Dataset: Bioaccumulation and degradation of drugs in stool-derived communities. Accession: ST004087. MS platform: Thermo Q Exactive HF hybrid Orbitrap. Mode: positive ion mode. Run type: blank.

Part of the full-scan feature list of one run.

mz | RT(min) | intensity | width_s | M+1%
177.9797 | 1.84 | 9.3e4 | 9 | -
159.1492 | 1.84 | 8.8e4 | 24 | -
112.0508 | 1.84 | 7.6e4 | 5 | -
146.0602 | 1.84 | 7.4e4 | 15 | -
140.0707 | 1.84 | 7.0e4 | 16 | -
142.9964 | 1.84 | 5.0e4 | 5 | -
142.1227 | 1.85 | 6.6e5 | 24 | 12
156.1384 | 1.85 | 5.0e5 | 16 | 12
126.0773 | 1.85 | 8.0e4 | 19 | -
132.0741 | 1.85 | 7.1e4 | 66 | -
186.1853 | 1.85 | 6.3e4 | 3 | -
505.7494 | 1.85 | 6.2e4 | 5 | -
123.0807 | 1.85 | 6.2e4 | 8 | -
336.3109 | 1.85 | 5.5e4 | 8 | -
181.0145 | 1.85 | 5.1e4 | 3 | -
128.0819 | 1.85 | 5.1e4 | 6 | -
196.1802 | 1.85 | 1.3e5 | 8 | -
124.0617 | 1.85 | 9.9e4 | 15 | -
139.0867 | 1.85 | 7.3e4 | 21 | -
163.0979 | 1.85 | 6.9e4 | 4 | -
160.0229 | 1.85 | 6.7e4 | 22 | -
173.1285 | 1.85 | 6.3e4 | 32 | -
153.1023 | 1.85 | 6.3e4 | 3 | -
380.3371 | 1.85 | 5.7e4 | 3 | -
178.0354 | 1.85 | 5.1e4 | 3 | -
170.1290 | 1.85 | 4.7e4 | 3 | -
111.0919 | 1.86 | 7.7e5 | 26 | 9
193.1085 | 1.86 | 3.5e5 | 11 | -
98.0968 | 1.86 | 2.5e5 | 11 | -
214.1017 | 1.86 | 2.3e5 | 9 | -
77.0395 | 1.86 | 2.1e5 | 10 | -
138.1027 | 1.86 | 9.6e4 | 12 | -
196.1189 | 1.86 | 8.7e4 | 37 | -
295.8707 | 1.86 | 8.2e4 | 24 | -
226.1803 | 1.86 | 6.9e4 | 2 | -
116.0821 | 1.86 | 6.1e4 | 7 | -
133.0992 | 1.86 | 5.4e4 | 3 | -
387.9890 | 1.86 | 5.1e4 | 4 | -
114.9656 | 1.86 | 4.8e4 | 6 | -
89.0794 | 1.86 | 4.8e4 | 7 | -
